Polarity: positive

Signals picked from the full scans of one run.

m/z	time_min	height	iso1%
845.137	5.33	5.4e1	-
112.021	5.34	1.5e1	-
536.225	5.34	1.6e1	-
393.167	5.35	7.8e1	-
416.242	5.35	6.6e1	-
137.100	5.35	3.9e1	-
130.013	5.37	2.1e1	-
223.126	5.37	1.7e1	-
741.154	5.38	2.4e1	-
835.200	5.39	8.0e1	-
867.202	5.39	3.5e1	-
772.147	5.40	2.0e1	-
130.969	5.40	6.0e1	-
520.194	5.42	4.5e1	-
347.056	5.42	3.8e1	-
721.004	5.43	4.9e1	-
158.004	5.43	3.6e1	-
130.010	5.44	2.1e1	-
102.020	5.44	2.0e1	-
115.970	5.44	1.6e1	-
771.168	5.45	3.8e1	-
741.128	5.45	3.4e1	-
491.085	5.47	5.5e1	-
112.018	5.47	2.1e1	-
509.108	5.49	4.8e1	-
830.149	5.50	3.3e1	-
773.196	5.50	3.2e1	-
963.194	5.51	6.1e1	-
829.142	5.51	3.3e1	-
711.143	5.52	3.1e1	-
177.051	5.52	2.0e1	-
791.174	5.52	1.4e1	-
141.963	5.53	3.4e1	-
891.012	5.53	1.8e1	-
671.146	5.54	8.2e1	-
451.195	5.55	2.4e1	-
718.167	5.55	1.5e1	-
673.138	5.55	1.4e1	-
715.142	5.56	4.9e1	-
835.196	5.56	7.7e1	-
557.124	5.56	4.8e1	-
111.022	5.56	4.5e1	-
285.165	5.57	1.9e1	-
625.120	5.58	1.5e1	-
111.986	5.60	1.9e1	-
130.012	5.60	1.7e1	-
128.952	5.61	4.0e1	-
497.168	5.61	1.6e1	-
102.015	5.61	1.5e1	-
741.172	5.62	4.4e1	67
660.157	5.63	8.0e1	48
141.960	5.65	3.6e1	-
112.020	5.65	2.1e1	-
581.163	5.66	2.2e1	-
767.238	5.66	1.5e1	-
769.131	5.67	3.0e1	-
429.096	5.67	1.9e1	-
169.977	5.67	1.4e1	-
739.134	5.69	6.1e1	-
494.113	5.71	1.7e1	-
773.190	5.72	6.4e1	-
141.963	5.72	3.7e1	-
158.001	5.72	3.7e1	-
111.024	5.74	4.4e1	-
186.955	5.74	3.8e1	-
331.064	5.77	7.9e1	-
847.157	5.78	2.8e1	-
635.244	5.80	5.4e1	-
1209.121	5.80	5.1e1	-
581.103	5.80	2.3e1	-
112.018	5.80	1.8e1	-
1429.350	5.81	4.7e1	-
1300.819	5.81	2.3e1	-
130.011	5.81	1.5e1	-
580.108	5.82	4.9e1	-
719.167	5.83	2.8e1	-
1050.748	5.83	2.0e1	-
759.158	5.83	5.3e1	-
141.964	5.83	3.9e1	-
186.950	5.83	3.3e1	-
110.023	5.83	1.4e1	-
897.012	5.84	2.5e1	-
1310.039	5.88	5.7e1	-
111.989	5.88	1.5e1	-
139.041	5.89	6.3e1	-
158.002	5.89	2.6e1	-
831.168	5.90	7.4e1	-
237.950	5.90	5.1e1	-
112.018	5.90	2.1e1	-
776.168	5.90	1.7e1	-
121.034	5.91	2.7e1	-
358.123	5.94	3.8e1	-
102.019	5.94	1.5e1	-
115.969	5.94	1.7e1	-
367.084	5.95	5.0e1	-
802.162	5.95	1.7e1	-
1309.687	5.96	1.5e1	-
687.149	5.97	4.2e1	-
141.961	5.97	3.5e1	-
130.010	5.97	1.6e1	-
